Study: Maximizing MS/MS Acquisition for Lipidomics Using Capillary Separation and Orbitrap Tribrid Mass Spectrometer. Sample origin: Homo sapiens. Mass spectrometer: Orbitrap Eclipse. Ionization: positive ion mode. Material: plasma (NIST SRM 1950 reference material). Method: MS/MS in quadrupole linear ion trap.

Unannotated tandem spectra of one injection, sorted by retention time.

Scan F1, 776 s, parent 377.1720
359.2050[18.77]
335.1050[100.00]
317.2890[14.09]
289.2531[10.66]
283.0811[13.06]
241.1351[15.83]
221.9551[9.32]
135.0860[9.09]
123.1421[23.48]
120.9990[58.44]
95.0471[10.35]
83.0430[10.91]
66.9650[8.64]
57.0231[12.24]

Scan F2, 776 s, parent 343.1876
325.1440[32.98]
240.1640[21.56]
213.0281[11.43]
202.0220[17.71]
163.0081[100.00]
143.0301[11.98]
123.0910[21.56]
110.9880[11.77]
105.0960[87.50]
97.1241[13.35]
95.0890[20.95]
91.0810[34.61]
73.0720[29.01]
57.0250[16.92]

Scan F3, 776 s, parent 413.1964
133.0481[3.69]
120.0861[48.93]
119.1441[100.00]

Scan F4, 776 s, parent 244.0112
225.9961[14.79]
215.9890[14.70]
214.1041[7.28]
201.9581[6.86]
188.0110[12.21]
159.9400[34.11]
131.9060[8.20]
111.9930[12.18]
84.9060[18.04]
83.0421[100.00]
72.9871[23.56]
69.0540[7.73]
56.9570[7.57]
54.9700[85.01]

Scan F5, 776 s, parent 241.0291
223.1040[65.75]
213.1530[42.68]
135.1810[44.67]
121.1020[56.84]
108.9660[52.16]
107.0820[43.89]
105.1180[42.45]
95.1131[85.95]
85.0961[35.56]
83.0370[71.76]
81.0021[59.27]
69.0480[70.25]
56.9871[100.00]
54.9340[50.87]

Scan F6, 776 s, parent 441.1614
423.2280[3.58]
381.1480[2.08]
352.0500[14.36]
227.1111[2.89]
184.0440[3.53]
135.1530[4.26]
133.0561[3.80]
123.1330[3.52]
119.0991[100.00]
109.0920[2.58]
107.0450[2.08]
104.1090[3.08]
99.0571[34.72]

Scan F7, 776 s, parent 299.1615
283.0310[35.40]
281.0610[100.00]
253.2500[12.46]
239.1210[11.71]
229.0590[13.32]
227.1030[11.73]
123.1160[12.13]
109.1130[12.63]
95.0520[15.06]
84.9840[18.38]
83.0920[19.33]
81.0470[17.79]
56.9310[28.79]
54.9330[14.28]

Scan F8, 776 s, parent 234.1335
217.0791[79.12]
216.1060[8.38]
173.0361[100.00]
155.0510[55.26]
129.1000[9.28]
122.1541[9.76]
111.0390[47.82]
101.0790[11.23]
98.9870[8.10]
97.0731[11.91]
83.0880[19.30]
57.0061[19.84]
54.9380[20.16]
42.9210[10.13]

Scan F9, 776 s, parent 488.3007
452.2321[2.86]
415.0921[6.37]
327.2280[2.43]
281.1671[5.92]
135.0730[15.93]
133.0670[3.97]
128.9691[4.25]
127.1571[4.65]
119.9430[4.07]
119.0981[100.00]
111.0761[2.91]
107.1170[2.55]
102.1021[3.00]
73.9631[50.54]

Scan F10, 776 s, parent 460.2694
299.0331[12.24]
246.1181[18.03]
240.1521[15.93]
239.1351[12.45]
226.1180[17.09]
225.1611[24.30]
222.0800[18.25]
221.0400[13.21]
216.2151[14.07]
167.0800[17.13]
149.0311[14.37]
135.1000[16.04]
123.1130[9.30]
119.1141[100.00]

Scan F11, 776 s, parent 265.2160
247.1400[56.19]
209.0981[39.11]
205.0191[42.30]
189.1510[40.90]
148.9860[47.56]
145.1160[41.94]
134.8700[45.28]
133.0821[59.12]
109.0650[43.44]
107.0650[61.40]
95.0651[42.39]
80.9730[46.25]
69.0411[76.30]
56.9950[100.00]

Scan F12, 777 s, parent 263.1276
245.2160[36.85]
207.0410[36.91]
203.1290[52.43]
165.0080[37.67]
160.9830[41.58]
133.1101[100.00]
123.0721[41.36]
121.1610[32.62]
118.9940[37.00]
109.0790[51.86]
107.1411[34.79]
95.1180[84.29]
81.0420[49.91]
56.9580[47.26]

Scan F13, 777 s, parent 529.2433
385.3430[3.42]
369.3150[6.64]
330.0211[2.47]
184.1300[2.75]
135.0130[4.54]
133.0481[3.72]
120.0370[47.29]
119.1050[100.00]
115.9911[6.72]
114.9830[3.00]
114.0841[2.82]
102.1011[4.76]
89.0950[2.19]
74.0660[4.10]

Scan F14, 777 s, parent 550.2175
371.2430[36.87]
297.2790[37.18]
242.0231[49.71]
240.9350[100.00]
240.1360[70.56]
239.0561[86.72]
227.0130[33.23]
225.0421[32.50]
224.0040[41.92]
222.9321[70.75]
222.0510[45.39]
221.0570[59.72]
167.0280[35.33]
148.9960[41.19]

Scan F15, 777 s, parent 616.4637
599.7261[22.54]
599.3831[22.31]
598.4160[35.26]
478.3400[22.19]
394.2201[23.98]
385.0580[23.89]
177.1890[24.19]
141.1510[33.25]
133.0420[100.00]
131.0821[21.51]
119.0951[34.35]
117.0980[29.27]
89.0370[98.68]
88.0991[24.03]

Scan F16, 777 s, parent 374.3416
356.3670[42.09]
285.2820[42.33]
278.9890[40.25]
250.1070[58.52]
213.2720[100.00]
202.1250[66.43]
194.1651[94.52]
176.0510[51.10]
143.1490[46.20]
123.0490[79.88]
109.0380[53.52]
91.0550[38.91]
81.0480[56.81]
56.9550[43.84]

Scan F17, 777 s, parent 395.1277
377.9601[18.47]
302.0461[59.57]
300.9891[27.44]
250.0620[14.88]
239.1250[16.06]
197.1041[21.33]
133.0441[22.68]
122.9360[17.29]
122.0900[36.25]
121.0130[100.00]
105.0720[29.30]
100.9941[16.85]
89.1260[25.98]
85.0070[30.18]

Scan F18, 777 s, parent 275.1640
257.2020[11.54]
218.9440[5.03]
201.1280[3.36]
197.0161[61.04]
174.9810[6.59]
173.0101[4.97]
147.1040[4.16]
135.0530[3.31]
123.0810[4.20]
109.1211[3.84]
104.9881[100.00]
95.0770[7.28]
85.0271[7.98]
56.9151[3.52]

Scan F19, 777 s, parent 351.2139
333.1140[54.89]
294.9931[27.77]
291.1620[35.32]
284.8851[36.93]
219.2040[83.64]
202.0900[68.46]
193.1091[45.46]
184.0061[29.73]
171.0430[32.07]
145.0320[30.04]
123.0561[100.00]
102.0941[77.62]
101.0250[65.49]
57.0050[30.89]

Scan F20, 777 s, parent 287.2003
269.2550[100.00]
245.0431[31.18]
241.1520[40.19]
227.1570[60.07]
202.1620[29.67]
175.0160[36.80]
171.1570[38.67]
161.0160[31.24]
156.9750[29.22]
149.0511[30.53]
98.9620[69.26]
84.9420[43.94]
68.9970[67.62]
57.0350[33.34]

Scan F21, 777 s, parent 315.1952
227.0860[54.34]
226.1320[38.24]
203.0081[59.70]
187.1030[100.00]
149.9220[30.12]
148.9350[62.71]
139.0811[48.02]
133.1040[26.25]
121.1270[36.13]
109.0380[41.37]
97.0850[54.67]
92.0971[77.44]
80.9860[31.30]
56.9731[34.77]

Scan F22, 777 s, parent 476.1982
412.5020[64.55]
384.8411[37.21]
372.1240[80.81]
302.0591[52.15]
298.1080[42.53]
284.0871[41.70]
239.9670[48.63]
238.9650[49.34]
227.0110[62.60]
224.9731[37.60]
202.1380[100.00]
184.1281[44.29]
149.0270[39.45]
123.1510[80.57]

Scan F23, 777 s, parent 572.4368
483.1390[4.24]
383.2971[100.00]
371.0610[5.39]
331.6650[4.47]
172.9610[8.56]
155.1201[8.53]
141.0981[4.09]
133.0791[19.47]
123.0720[7.54]
108.9930[16.63]
88.9920[20.43]
85.0591[7.71]
71.0680[5.32]
67.0240[5.71]

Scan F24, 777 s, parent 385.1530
355.1171[31.25]
332.0750[100.00]
331.0940[26.49]
284.9590[25.37]
228.0890[31.45]
226.9300[36.28]
202.1270[31.25]
174.9650[24.48]
147.0040[54.98]
128.9850[86.77]
122.9840[32.67]
111.0301[58.01]
101.0840[37.60]
84.9481[49.61]

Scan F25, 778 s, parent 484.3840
431.3021[31.59]
412.9771[99.46]
384.2520[31.89]
335.3591[32.53]
285.1530[66.56]
284.7060[44.00]
234.0681[34.62]
202.0341[95.02]
184.0470[38.72]
133.0510[100.00]
123.1110[79.85]
102.0900[69.45]
89.0660[71.33]
85.0721[56.16]

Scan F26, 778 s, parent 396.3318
379.4471[21.16]
302.1230[56.50]
224.9130[18.22]
176.9950[18.09]
136.0801[21.73]
133.1160[52.15]
124.0770[19.10]
123.0421[19.37]
120.9980[100.00]
104.8640[24.02]
101.0720[33.19]
88.9781[72.56]
71.0120[21.57]
56.9770[23.94]

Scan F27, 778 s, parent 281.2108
266.9471[38.38]
225.0671[15.16]
135.0230[100.00]
133.0690[99.12]
123.1450[17.27]
107.0520[59.04]
94.9641[17.90]
91.0390[26.69]
84.9741[17.21]
83.0670[22.58]
72.9791[22.44]
68.9990[45.21]
61.0120[15.24]
56.9390[39.23]

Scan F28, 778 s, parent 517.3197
499.1880[13.38]
384.8450[9.08]
355.1150[10.24]
293.1570[9.08]
285.0990[10.18]
284.7040[17.07]
239.1261[14.16]
225.0011[19.13]
220.9901[15.48]
216.1090[9.26]
202.0340[16.24]
119.1340[28.17]
103.1370[29.91]
102.1271[100.00]

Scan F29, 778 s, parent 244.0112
190.1680[17.53]
188.9450[28.96]
161.9650[45.00]
134.0060[17.35]
115.1411[100.00]
110.9520[58.25]
109.0510[19.47]
100.9570[34.42]
99.0421[22.55]
85.0070[17.76]
84.0810[30.25]
83.0210[21.13]
69.0070[88.82]
54.8970[16.87]

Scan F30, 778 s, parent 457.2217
369.0920[17.86]
299.0221[70.56]
295.1750[17.76]
239.1371[52.10]
227.0240[16.13]
224.9870[96.39]
221.0430[53.32]
166.9841[43.21]
149.0141[53.61]
133.0531[18.91]
120.0741[40.62]
119.1551[100.00]
91.0230[11.99]
73.0270[19.73]

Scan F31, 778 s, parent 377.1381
359.1641[16.78]
335.0731[100.00]
317.1701[7.01]
315.3000[5.35]
289.0920[5.32]
282.9910[12.18]
240.9411[24.71]
184.0051[9.11]
165.0321[11.92]
149.0640[8.36]
135.0731[5.51]
133.0350[5.81]
123.1141[7.20]
121.0070[49.56]

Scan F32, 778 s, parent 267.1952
240.1651[32.25]
226.1240[32.20]
222.2070[25.93]
211.9721[44.80]
194.1240[38.13]
177.1510[100.00]
123.1401[41.60]
121.1091[80.42]
119.0441[24.56]
81.0671[24.85]
69.0760[37.06]
57.9510[33.54]
57.0210[75.88]
54.9670[52.98]

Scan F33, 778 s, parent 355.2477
284.9980[100.00]
269.0560[16.43]
185.1030[13.50]
173.0440[10.26]
161.0381[9.08]
157.0910[15.76]
145.0690[9.19]
135.0721[16.99]
133.0690[8.53]
119.0911[42.02]
103.0720[8.18]
91.0370[54.25]
73.0311[64.75]
57.0110[10.25]

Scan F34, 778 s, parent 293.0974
275.2930[7.06]
237.1170[5.77]
219.1120[4.12]
209.0190[3.52]
197.0450[16.50]
148.9900[4.91]
123.1180[100.00]
121.0800[3.95]
102.0041[4.31]
100.9970[26.13]
95.0200[4.26]
83.0711[3.52]
81.0210[3.75]
57.0200[5.22]

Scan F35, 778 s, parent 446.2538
359.9341[70.95]
358.9910[14.58]
202.0111[7.14]
167.0820[10.25]
150.0280[8.01]
149.0560[16.27]
135.1150[13.89]
133.0130[17.44]
119.1291[67.38]
102.0840[9.00]
99.0260[100.00]
91.0550[17.42]
73.0311[17.07]
68.9240[6.34]

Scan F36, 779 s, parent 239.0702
221.0450[100.00]
183.0741[18.61]
164.9810[19.73]
137.0880[15.91]
123.0740[32.20]
109.1001[17.99]
105.0221[29.61]
95.0611[24.27]
91.0130[55.39]
89.0910[15.88]
81.0151[16.65]
72.9940[32.28]
69.0181[18.35]
56.9240[45.60]

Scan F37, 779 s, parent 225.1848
209.0490[5.20]
207.0181[3.55]
197.1010[5.58]
147.0231[7.83]
123.0930[4.47]
109.1270[3.65]
105.0591[33.15]
95.0820[7.76]
85.0341[3.70]
81.0421[39.28]
79.0891[12.84]
68.9930[5.46]
56.9421[10.51]
54.9831[100.00]

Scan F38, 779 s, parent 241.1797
223.0980[77.74]
198.9760[58.25]
185.1390[58.25]
121.0580[95.16]
109.0590[82.11]
105.0000[58.16]
97.1101[72.79]
94.9900[88.46]
85.0681[61.25]
83.0890[77.68]
81.0050[74.48]
69.0201[85.43]
56.9921[100.00]
54.9430[57.95]

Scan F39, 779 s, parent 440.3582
423.2850[16.42]
422.4260[11.66]
380.0691[11.31]
184.0540[100.00]
177.0591[12.05]
133.0661[34.86]
119.0161[67.86]
104.0570[68.43]
89.0460[31.00]
86.0340[12.70]
85.0661[15.25]
83.0371[12.01]
71.0331[17.76]
57.0390[14.28]

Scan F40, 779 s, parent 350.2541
332.2980[12.02]
216.0971[12.21]
209.0980[11.57]
202.0840[17.18]
171.1021[100.00]
147.0090[13.27]
143.0880[28.86]
142.0650[9.55]
134.9451[12.57]
133.0930[44.21]
123.0320[12.27]
115.1190[9.81]
99.0571[14.01]
74.0561[10.83]

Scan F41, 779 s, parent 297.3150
283.0320[21.61]
279.2150[18.97]
229.0490[14.29]
227.0610[95.26]
225.1100[34.47]
133.0540[100.00]
109.0450[17.29]
95.0810[15.92]
91.0960[23.06]
83.0460[14.92]
81.0740[18.29]
73.0100[19.46]
57.0530[21.92]
54.9440[21.88]

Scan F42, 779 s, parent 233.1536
215.1530[42.75]
205.0680[65.29]
187.0220[41.93]
177.1090[76.71]
163.1660[52.67]
149.0510[60.61]
145.0130[46.96]
135.0781[43.03]
133.0311[43.35]
121.0440[70.43]
107.0191[50.25]
95.0620[42.28]
68.9171[50.53]
56.9810[100.00]

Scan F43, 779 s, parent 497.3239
479.2220[11.27]
465.2371[6.47]
462.2531[6.68]
437.2820[24.72]
334.8500[8.05]
320.9661[6.05]
293.1710[56.43]
257.9640[5.92]
227.1710[100.00]
198.1521[9.03]
192.9241[9.08]
185.0761[7.42]
151.0450[5.95]
123.1190[16.32]

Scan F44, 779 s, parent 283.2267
142.0540[100.00]
88.0601[37.74]
54.8910[10.46]

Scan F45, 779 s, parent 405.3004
387.3850[50.90]
345.0180[36.07]
302.0880[45.06]
298.1170[80.30]
296.9841[51.45]
241.0931[83.62]
228.0330[45.65]
226.9680[77.95]
225.9960[80.79]
201.0570[35.16]
149.1150[100.00]
85.0700[34.68]
71.0780[68.28]
56.9201[53.73]

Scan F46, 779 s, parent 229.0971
151.0171[5.93]
142.0460[5.07]
115.1260[6.51]
114.0410[8.84]
109.0700[8.53]
107.9710[18.05]
100.0400[100.00]
95.0681[6.66]
83.0630[4.84]
81.0200[4.17]
69.0400[14.92]
66.9740[5.08]
56.9811[4.83]
54.9660[9.14]

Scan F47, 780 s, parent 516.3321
498.3291[9.03]
481.2971[4.47]
415.1841[13.65]
322.3470[4.43]
281.1510[6.55]
179.1580[4.41]
135.1031[22.79]
133.0490[5.62]
120.0120[5.40]
119.0741[100.00]
100.1010[7.45]
88.0830[4.79]
84.9560[29.00]
57.0131[4.88]

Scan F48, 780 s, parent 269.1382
228.2291[18.05]
213.9751[13.85]
157.9360[16.06]
124.1070[20.18]
123.0940[17.44]
119.0930[100.00]
99.9850[54.05]
99.1111[99.85]
80.9800[16.31]
71.0340[29.88]
70.0600[14.73]
69.0990[30.93]
56.9660[57.52]
54.8990[43.24]

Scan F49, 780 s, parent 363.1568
345.2360[15.69]
324.1790[16.47]
285.1920[20.43]
216.0771[32.98]
202.1610[100.00]
184.1521[37.55]
148.9760[46.24]
144.9621[18.58]
143.1541[56.84]
123.1571[78.32]
102.0110[48.63]
84.0331[22.57]
81.0290[33.89]
56.9670[38.23]

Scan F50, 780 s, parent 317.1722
299.1041[38.60]
271.2410[57.16]
257.1451[34.30]
239.1590[42.87]
217.0670[100.00]
216.1560[32.58]
177.0180[31.74]
175.0711[74.47]
133.0220[34.87]
121.0340[34.08]
109.0011[32.36]
102.1190[41.64]
81.0500[41.29]
56.9380[50.27]

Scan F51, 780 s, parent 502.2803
484.4030[2.36]
467.1730[3.35]
415.1470[6.33]
411.2000[2.03]
297.3270[2.31]
284.6850[2.15]
205.2280[2.10]
133.0321[2.44]
123.0640[4.49]
118.9581[33.15]
102.1070[3.46]
88.1191[100.00]
73.8780[2.27]
70.9851[2.21]

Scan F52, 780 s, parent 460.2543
299.3080[12.70]
245.9811[12.21]
240.1840[17.53]
239.1050[15.20]
226.0430[19.06]
225.0130[31.30]
221.0280[14.03]
216.1761[17.86]
167.0100[21.31]
150.0180[9.48]
149.0290[16.00]
135.0011[17.80]
132.9940[13.75]
119.0380[100.00]

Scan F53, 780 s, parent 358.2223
299.1010[3.46]
269.1891[15.56]
225.1080[4.00]
191.0850[9.44]
161.1511[3.11]
98.9980[100.00]
85.0320[14.51]
80.9970[2.22]
56.9740[3.07]
54.9070[5.92]

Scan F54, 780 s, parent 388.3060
388.3040[100.00]
332.1740[37.06]
284.9170[18.81]
227.0270[27.17]
202.0840[25.73]
174.9460[16.31]
146.9830[34.20]
129.0750[89.94]
123.0870[15.58]
111.0451[47.51]
101.0831[21.57]
85.0140[45.04]
71.0451[17.32]
56.9490[12.92]

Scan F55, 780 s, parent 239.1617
222.1010[100.00]
212.1380[22.40]
204.0690[13.00]
184.0430[16.04]
169.0880[14.56]
109.1010[14.10]
107.0750[16.56]
95.0220[13.99]
91.9901[29.30]
90.9690[36.16]
72.9840[36.67]
69.0110[18.60]
56.9761[30.42]
54.8960[14.20]

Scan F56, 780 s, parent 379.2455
361.1641[68.24]
333.1461[28.60]
319.1230[100.00]
251.1781[37.77]
250.0620[32.99]
232.0011[45.59]
214.8870[29.78]
202.1070[64.75]
133.1211[51.10]
123.1430[31.97]
121.0631[28.57]
95.0531[36.82]
85.1060[32.40]
56.9101[38.87]

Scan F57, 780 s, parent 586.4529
553.3360[3.64]
452.7661[4.21]
452.1920[100.00]
451.1201[24.26]
423.1161[4.26]
397.1520[3.41]
371.2640[9.49]
285.2350[3.03]
199.2251[4.66]
177.0351[3.63]
132.9751[11.44]
119.0750[7.90]
89.1160[15.86]
86.9351[4.54]

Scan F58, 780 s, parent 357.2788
339.0980[56.11]
287.0740[100.00]
201.1280[68.44]
189.1290[42.73]
160.9931[50.87]
149.0661[57.99]
135.1490[55.75]
123.1110[46.10]
121.1411[71.11]
95.0110[64.68]
91.0400[99.28]
83.0250[47.51]
81.0340[53.04]
72.9700[91.76]

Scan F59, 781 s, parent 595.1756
595.1780[100.00]
577.1880[5.56]
551.3260[2.29]
535.2240[2.98]
521.0670[2.22]
501.0000[3.01]
409.0450[11.54]
357.0180[2.87]
222.1130[2.76]
213.0350[7.34]
133.1771[5.00]
121.0010[3.31]
119.9641[4.38]
119.0451[10.46]

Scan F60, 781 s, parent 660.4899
560.2560[22.14]
475.3231[32.90]
426.4271[22.90]
191.0040[42.92]
185.0861[22.21]
184.1560[41.67]
177.0860[31.16]
159.0681[22.14]
135.1450[66.48]
133.0660[60.63]
123.1200[30.81]
109.0280[24.71]
88.9560[100.00]
70.9650[30.79]

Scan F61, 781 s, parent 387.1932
331.1511[100.00]
301.1050[15.94]
274.9920[14.20]
241.0820[25.05]
227.1021[68.41]
226.0480[15.70]
225.0661[38.38]
223.0010[23.62]
221.0741[15.47]
174.9770[27.37]
166.9130[15.26]
149.0260[15.33]
90.9850[14.26]
72.9770[16.92]

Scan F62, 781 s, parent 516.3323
485.4481[50.29]
379.0840[27.34]
354.9911[32.84]
285.1251[69.38]
239.0930[68.16]
225.0510[84.42]
221.0700[100.00]
216.2481[47.09]
202.1201[82.47]
137.0321[24.38]
123.1440[53.12]
118.9900[56.84]
103.0241[98.24]
81.0510[25.73]

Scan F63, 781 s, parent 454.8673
437.2680[25.31]
424.6580[16.63]
424.1780[14.85]
423.0511[25.77]
355.4130[39.22]
274.7010[19.00]
241.1101[22.20]
225.0511[15.78]
183.8030[20.97]
168.0331[48.46]
123.1580[26.50]
119.0160[100.00]
111.1400[17.55]
84.0840[16.78]

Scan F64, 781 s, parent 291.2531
273.2160[23.42]
217.1931[9.97]
197.0591[48.23]
164.9951[24.59]
164.0071[16.68]
123.0640[17.19]
121.0001[100.00]
109.0790[14.60]
105.0821[15.61]
99.0511[9.95]
85.0810[10.92]
81.1111[13.29]
59.0400[15.56]
56.9520[35.76]

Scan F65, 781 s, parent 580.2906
520.1880[8.94]
442.2771[8.33]
429.1071[18.46]
309.1411[8.84]
307.2860[7.96]
279.1360[15.49]
149.0930[21.19]
135.0390[13.71]
134.0081[8.86]
133.0940[29.66]
129.1161[13.26]
119.0710[100.00]
111.1430[8.27]
68.9770[8.22]

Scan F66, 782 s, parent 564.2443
547.2260[4.50]
385.1341[4.84]
294.1690[24.07]
293.2250[9.42]
292.8770[7.37]
268.2480[4.57]
135.0980[5.65]
134.0970[14.71]
133.0831[18.57]
120.1510[8.35]
119.0891[100.00]
118.0750[12.21]
105.9781[6.97]
69.0800[4.57]

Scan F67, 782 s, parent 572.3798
555.3080[6.00]
438.1780[5.49]
383.3590[100.00]
372.0840[6.29]
177.0960[7.76]
173.0960[8.91]
155.1100[10.24]
133.0870[15.48]
119.1010[7.43]
109.0910[10.71]
89.0930[21.20]
85.0290[7.11]
83.0401[5.08]
71.0361[8.44]

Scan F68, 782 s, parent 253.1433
235.2200[49.39]
197.0290[100.00]
179.0201[43.30]
141.0760[64.02]
123.0311[35.49]
109.1050[60.75]
98.9810[54.91]
97.0411[42.85]
95.1131[66.03]
83.0100[47.38]
81.0530[52.09]
71.0390[46.89]
68.9950[58.79]
56.9670[99.10]

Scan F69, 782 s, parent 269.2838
209.0900[5.73]
137.1080[4.10]
123.0780[7.92]
121.1160[4.55]
111.1081[3.57]
109.0981[9.98]
107.0791[3.30]
98.9970[100.00]
85.0281[3.86]
83.0460[7.12]
81.0270[8.82]
69.0260[11.36]
56.9930[6.17]
54.9031[30.05]

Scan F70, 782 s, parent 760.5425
751.3691[24.68]
642.7480[20.34]
566.7910[20.32]
431.1160[21.39]
358.9980[59.91]
344.7030[18.49]
340.9671[20.81]
300.9730[18.77]
299.9491[41.41]
299.0780[100.00]
272.8631[22.78]
233.1500[27.37]
167.1901[51.81]
86.9910[52.34]

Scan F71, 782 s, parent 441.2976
423.2640[2.10]
352.1970[23.56]
184.0161[2.66]
181.0980[2.02]
135.0910[5.82]
123.0841[3.56]
119.0670[100.00]
98.9990[68.75]

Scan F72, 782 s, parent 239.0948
222.0691[100.00]
212.2050[16.37]
166.0850[15.22]
158.1370[33.08]
105.0950[20.02]
92.0041[17.47]
89.0480[19.48]
73.9331[31.08]
72.9620[35.82]
70.9410[13.77]
68.9210[34.57]
57.9830[18.42]
56.9690[27.34]
54.9680[16.55]

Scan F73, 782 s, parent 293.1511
277.2860[6.20]
259.2740[2.98]
221.1260[100.00]
218.9431[2.48]
203.1591[28.05]
193.1400[2.47]
178.9820[4.30]
175.0610[6.45]
165.0690[14.64]
161.0810[30.00]
124.0250[7.64]
122.9390[12.06]
101.0530[2.92]
56.9720[17.50]

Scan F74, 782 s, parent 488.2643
435.3480[2.69]
415.0951[5.58]
295.1350[3.40]
164.9991[3.27]
158.9731[2.74]
139.0720[3.34]
135.1020[20.85]
133.0110[5.98]
127.1380[3.92]
125.0950[2.57]
122.9221[2.90]
119.0270[100.00]
111.0801[2.85]
74.0971[49.71]

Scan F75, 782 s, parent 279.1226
223.1050[2.86]
219.1410[2.00]
167.0540[2.38]
148.9641[100.00]
133.0370[3.45]
109.0650[2.68]
95.0780[2.28]
87.0321[2.31]
69.0340[2.13]
59.0040[2.16]
56.9880[13.11]

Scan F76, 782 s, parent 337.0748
285.0710[28.10]
278.2000[15.56]
215.9881[24.96]
202.1330[100.00]
158.9650[18.68]
144.9580[39.38]
143.0921[69.92]
123.1350[54.30]
102.0781[18.65]
101.0080[51.76]
99.0310[15.56]
84.9890[16.10]
84.0420[44.02]
81.0390[47.78]

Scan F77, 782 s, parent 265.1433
247.1140[41.09]
229.1390[33.76]
219.0500[28.98]
209.0980[35.94]
205.2060[30.37]
135.1581[39.71]
133.0910[46.37]
123.0831[35.65]
119.1241[34.95]
109.0820[40.47]
83.0760[31.14]
75.0080[30.49]
68.9870[43.99]
56.9370[100.00]

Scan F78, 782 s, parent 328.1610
272.0651[6.37]
239.0851[100.00]
234.0190[8.60]
225.0370[44.44]
221.0450[72.81]
202.1290[9.27]
152.9930[7.56]
123.0960[9.38]
102.0770[10.61]
98.9520[21.88]
91.1261[13.53]
85.0940[10.38]
73.0130[6.39]
57.0071[11.48]

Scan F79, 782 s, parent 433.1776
416.1620[2.72]
210.8470[3.63]
208.8980[2.43]
148.9780[2.27]
147.0450[3.42]
136.0410[17.60]
135.0320[30.83]
133.1270[2.20]
129.0161[4.46]
120.0851[51.71]
119.1060[100.00]
111.0360[2.17]
98.9280[17.79]
68.9961[5.41]

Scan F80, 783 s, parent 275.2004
257.2260[8.60]
218.9150[2.70]
201.0940[3.78]
197.0650[55.18]
173.1230[3.94]
162.8840[2.98]
149.0661[3.46]
147.0600[2.81]
135.1001[4.86]
121.1270[3.04]
109.0820[4.41]
105.0520[100.00]
95.0481[9.53]
56.9290[4.54]

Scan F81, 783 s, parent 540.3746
454.1940[32.34]
361.0731[83.57]
301.9091[34.11]
301.0410[26.91]
261.0800[100.00]
207.2010[89.72]
184.0430[78.32]
157.0220[53.59]
154.9390[44.17]
151.0850[27.69]
104.0430[27.31]
101.0941[29.69]
99.9700[25.04]
88.9871[26.91]

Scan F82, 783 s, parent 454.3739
354.2930[100.00]
314.2400[15.40]
281.1510[7.56]
239.0890[10.79]
210.1691[7.21]
194.9370[7.31]
174.1820[11.02]
170.0931[6.07]
156.1270[66.15]
142.0880[77.72]
138.0871[8.89]
133.0210[12.18]
123.0180[6.07]
89.0100[9.23]

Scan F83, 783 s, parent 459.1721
300.1140[23.30]
299.0050[21.66]
246.1640[28.32]
240.0760[17.66]
239.1501[27.00]
225.9981[27.17]
224.9400[26.51]
222.1620[14.12]
221.0000[17.94]
216.2220[18.16]
167.0281[24.32]
148.9630[23.00]
135.0421[15.87]
119.0941[100.00]

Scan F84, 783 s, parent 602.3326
567.1630[16.37]
542.2420[23.99]
468.0701[49.22]
467.0640[15.21]
355.1761[15.43]
317.1940[38.11]
299.2120[46.83]
189.0420[33.74]
171.0710[19.53]
133.1100[52.15]
119.1370[100.00]
111.1150[25.93]
107.0291[20.72]
89.0760[29.30]

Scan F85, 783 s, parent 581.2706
564.1470[7.29]
430.2910[22.31]
283.9991[7.76]
268.1631[23.84]
149.9830[10.17]
146.9980[9.80]
135.0611[28.17]
134.0780[16.53]
133.0880[16.11]
129.0211[6.60]
119.0480[100.00]
118.1570[11.82]
111.0080[8.41]
106.0660[9.48]

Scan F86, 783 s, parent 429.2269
358.9490[48.63]
341.0060[12.24]
209.0401[7.44]
205.1850[13.72]
204.0970[24.89]
203.1550[20.76]
167.0780[6.90]
148.9960[16.39]
139.1290[7.74]
133.1550[87.55]
119.0940[100.00]
98.9191[25.34]
90.9490[11.79]
72.9971[14.28]

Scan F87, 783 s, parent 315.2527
226.0721[26.72]
203.0750[82.50]
187.1581[100.00]
185.0450[31.20]
151.0410[33.03]
149.9680[34.59]
149.0170[68.63]
139.0050[89.69]
121.0540[54.63]
97.0851[28.05]
92.0390[51.26]
91.0940[96.13]
81.0240[29.57]
57.0460[44.32]

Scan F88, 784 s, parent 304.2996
287.2050[53.91]
259.1350[38.87]
245.0590[30.08]
213.1260[46.70]
165.0721[28.69]
164.0031[100.00]
137.0460[29.30]
135.0150[30.40]
123.0960[38.40]
121.0901[39.99]
111.1390[38.45]
92.0191[47.12]
90.9800[69.68]
58.0020[36.43]

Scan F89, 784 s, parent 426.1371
409.1360[30.45]
408.3801[17.54]
373.2730[21.29]
349.0290[34.75]
271.0620[60.08]
228.9980[100.00]
227.1861[17.41]
202.1951[25.18]
184.1540[34.75]
123.0040[38.59]
101.0200[45.56]
84.0310[18.84]
71.0170[18.19]
69.0161[19.23]

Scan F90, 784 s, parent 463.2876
463.2890[77.34]
430.1510[47.02]
365.2130[7.43]
359.9911[100.00]
358.9440[38.40]
341.9670[20.14]
225.0471[6.55]
223.1841[6.76]
168.0910[7.38]
166.9790[11.24]
150.0231[6.05]
148.9911[13.40]
91.0970[9.66]
72.9400[14.42]

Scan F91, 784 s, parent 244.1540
225.9390[11.60]
215.9850[20.17]
188.1270[10.54]
162.1110[9.39]
159.8720[41.94]
132.1050[7.81]
113.0440[6.84]
112.0500[12.45]
109.0950[7.89]
84.9680[15.16]
83.0741[100.00]
73.0451[23.29]
56.9721[6.92]
54.9871[89.01]
